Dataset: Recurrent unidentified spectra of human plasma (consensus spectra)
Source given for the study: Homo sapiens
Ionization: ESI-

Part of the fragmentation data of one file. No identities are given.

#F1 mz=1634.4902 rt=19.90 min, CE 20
187.0068 68
188.0102 2
397.0029 100
398.0061 7

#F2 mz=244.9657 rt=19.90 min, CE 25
79.9568 4
96.9595 9
107.0496 6
187.0066 100
188.0101 7

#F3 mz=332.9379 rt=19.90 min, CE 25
79.9571 2
107.0500 5
112.9851 2
165.0006 3
187.0068 100
188.0104 6
208.9905 6
242.9642 3
244.0062 6
253.0394 2

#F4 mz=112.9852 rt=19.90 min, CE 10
68.9954 100
112.9851 58

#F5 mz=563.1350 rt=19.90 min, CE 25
107.0499 2
187.0067 100
188.0104 5

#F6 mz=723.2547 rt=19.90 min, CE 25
111.0075 5
187.0059 100
188.0094 6

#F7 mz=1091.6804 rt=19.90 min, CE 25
107.0485 3
187.0054 100
188.0089 4

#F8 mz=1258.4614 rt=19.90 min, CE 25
283.1408 14
362.0607 10
393.1026 7
397.1837 38
419.1653 7
444.1533 22
479.1936 18
494.2002 14
501.1750 80
502.1787 11
519.1852 38
534.1919 18
609.2277 18
612.2061 8
630.2170 77
631.2129 29
648.2273 36
649.2300 7
727.2324 15
728.2179 20
745.2437 100
746.2468 21
762.2701 17
824.2516 12
842.2603 92
843.2635 25
859.2863 7
860.2709 18

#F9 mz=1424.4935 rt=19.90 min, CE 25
79.9572 2
107.0500 8
187.0068 100
188.0106 4
397.1841 4
479.1933 5
608.2357 3
609.2278 3
723.2623 4
820.2786 5

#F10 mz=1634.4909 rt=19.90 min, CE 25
107.0500 3
187.0068 100
188.0102 3
397.0030 34
398.0059 2

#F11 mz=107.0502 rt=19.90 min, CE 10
107.0498 100

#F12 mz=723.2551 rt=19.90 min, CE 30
107.0490 3
111.0076 4
187.0059 100
188.0095 9
189.0018 3

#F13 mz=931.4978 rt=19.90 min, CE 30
79.9570 3
107.0499 7
187.0067 100
188.0101 2

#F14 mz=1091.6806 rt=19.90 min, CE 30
79.9559 3
107.0488 9
187.0057 100
188.0092 7

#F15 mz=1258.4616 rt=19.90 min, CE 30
128.0351 8
225.0516 6
247.0336 9
250.0444 7
279.0597 7
283.1410 20
305.1233 6
335.0969 7
362.0596 6
376.0755 7
393.1026 12
397.1838 18
444.1536 39
479.1930 13
501.1750 100
502.1789 14
519.1857 27
534.1922 7
536.1761 7
612.2067 5
630.2173 40
631.2190 9
648.2278 13
727.2337 8
728.2180 10
745.2440 35
746.2464 9
842.2604 13

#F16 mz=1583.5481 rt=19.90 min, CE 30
79.9571 7
107.0500 23
128.0351 11
167.0460 5
181.0616 5
184.0725 6
185.0565 4
187.0068 100
211.0360 7
256.0937 4
265.1308 5
283.1410 37
331.1412 6
380.1575 7
397.1838 17
398.1662 9
494.2003 4
496.2199 4
512.2111 8
526.2309 11
550.2301 4
580.2396 6
607.2517 15
637.2621 54
748.2959 5
766.3032 13
864.3062 14
881.3326 8

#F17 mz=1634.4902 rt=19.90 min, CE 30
79.9571 2
107.0500 6
187.0068 100
188.0104 3
397.0030 7

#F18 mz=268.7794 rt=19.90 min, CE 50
74.9533 2
89.0238 2
107.0499 11
126.9047 100
137.0549 6
172.8859 9
221.8422 4
268.7790 12

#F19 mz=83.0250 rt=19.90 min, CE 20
68.0015 7
83.0249 100

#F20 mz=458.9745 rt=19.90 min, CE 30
107.0501 3
187.0069 100
188.0104 6
242.9644 2
270.9593 15
299.0600 33
300.0634 4
333.0113 9
378.0869 2
379.0167 29
380.0200 4

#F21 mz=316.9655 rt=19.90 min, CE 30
79.9572 5
107.0500 13
187.0068 100
188.0103 5
209.0130 5
237.0079 8

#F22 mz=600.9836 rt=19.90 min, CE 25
187.0071 78
188.0105 4
333.0115 20
397.0033 2
412.9681 52
413.9713 4
441.0687 67
442.0720 8
521.0253 100
522.0285 15

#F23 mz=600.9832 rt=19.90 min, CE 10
187.0065 4
397.0022 4
412.9675 1
521.0246 7
600.9813 100

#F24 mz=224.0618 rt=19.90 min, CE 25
89.0241 2
96.9600 44
224.0615 100

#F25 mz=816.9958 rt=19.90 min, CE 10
187.0063 4
397.0024 100
398.0056 8
816.9950 2

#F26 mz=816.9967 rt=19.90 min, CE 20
187.0070 77
188.0106 3
397.0031 100
398.0063 9

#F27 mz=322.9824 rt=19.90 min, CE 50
79.9574 25
80.9651 6
107.0502 100
108.0535 6
155.0456 4
187.0069 74
188.0103 4
242.9644 5

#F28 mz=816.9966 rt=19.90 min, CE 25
187.0072 100
188.0108 4
397.0033 27
398.0067 3

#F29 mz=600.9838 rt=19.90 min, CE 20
187.0070 32
333.0113 2
397.0032 4
412.9679 21
441.0688 10
521.0253 100
522.0284 14
600.9821 17

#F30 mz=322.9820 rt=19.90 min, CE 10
187.0065 100
188.0100 6
226.9991 8
228.9947 30
242.9513 4
243.0249 5
254.9940 23
322.9811 26

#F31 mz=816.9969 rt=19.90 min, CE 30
187.0073 100
188.0109 4
397.0034 6

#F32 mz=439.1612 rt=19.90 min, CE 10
113.0240 1
175.0243 1
187.0067 2
359.0340 1
439.1601 100

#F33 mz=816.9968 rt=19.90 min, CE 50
79.9578 10
80.9656 3
107.0506 28
187.0074 100
188.0109 4

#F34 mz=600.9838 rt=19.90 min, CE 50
79.9579 9
80.9656 3
107.0508 31
187.0075 74
188.0107 3
333.0117 79
334.0151 7
361.1124 100
362.1157 13

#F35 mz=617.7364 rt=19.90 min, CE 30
96.0089 2
113.0355 2
127.0511 4
128.0352 6
164.0715 13
167.0460 6
184.0725 8
185.0565 3
187.0068 3
194.0933 5
211.0357 2
265.1303 20
266.1333 2
283.1408 100
284.1444 11
311.1396 2
368.1611 3
379.1730 3
380.1565 5
397.1834 56
398.1869 8
479.1926 23
480.1962 5
494.1991 4
608.2343 3
608.7302 3
609.2296 5
617.7362 2

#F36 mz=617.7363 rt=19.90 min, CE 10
608.7307 2
609.2292 1
617.7353 100

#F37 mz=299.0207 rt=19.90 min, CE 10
146.9380 2
187.0065 100
188.0100 5
190.9279 5
299.0203 30

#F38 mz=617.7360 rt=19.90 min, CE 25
128.0353 4
164.0716 12
167.0461 4
184.0727 6
194.0933 3
265.1303 11
283.1408 100
284.1444 11
311.1398 2
368.1612 4
379.1730 3
380.1567 13
397.1833 95
398.1868 14
432.6599 3
441.6648 4
466.6564 3
479.1926 32
480.1959 7
494.1993 12
512.2099 2
599.7250 6
600.2256 4
608.2350 5
608.7300 32
609.2299 28
609.7320 6
617.7354 33

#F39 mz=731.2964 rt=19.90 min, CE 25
107.0502 2
187.0071 100
188.0105 5

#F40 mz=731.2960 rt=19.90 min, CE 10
187.0065 100
188.0099 4

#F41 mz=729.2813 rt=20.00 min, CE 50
79.9576 14
80.9654 4
107.0504 44
187.0072 100
188.0107 5

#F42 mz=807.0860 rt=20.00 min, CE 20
187.0074 21
397.0034 100
398.0064 8

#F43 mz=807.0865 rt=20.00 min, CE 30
187.0076 100
188.0110 5
397.0035 28
398.0066 2

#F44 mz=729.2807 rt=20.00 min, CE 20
187.0069 100
188.0105 5
397.0030 3

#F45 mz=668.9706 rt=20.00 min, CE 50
79.9580 8
80.9658 3
107.0508 24
187.0074 100
188.0111 4
242.9649 7
270.9598 6
271.0656 8
299.0604 40
300.0637 3
333.0117 20
361.1123 12

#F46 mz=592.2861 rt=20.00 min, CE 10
187.0065 4
592.2852 100

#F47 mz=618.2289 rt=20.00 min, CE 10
187.0072 1
609.2227 4
609.7237 3
618.2278 100

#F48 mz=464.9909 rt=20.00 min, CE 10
187.0062 16
254.9938 2
316.9637 2
384.9598 10
397.0023 100
398.0055 14

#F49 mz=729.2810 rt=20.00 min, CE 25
187.0074 100
188.0110 4

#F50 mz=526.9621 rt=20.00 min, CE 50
75.0088 2
79.9575 7
80.9653 3
85.0295 3
96.9603 2
107.0503 19
113.0243 2
187.0070 100
188.0106 5
209.0131 3
237.0081 5
242.9646 4
258.9370 2
270.9594 4
271.0651 3
299.0601 18
300.0634 2
333.0115 3
367.1292 5

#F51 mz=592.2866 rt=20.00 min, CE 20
115.0032 3
187.0067 15
426.1515 4
534.2800 2
534.7745 3
535.2752 1
570.2917 1
592.2857 100
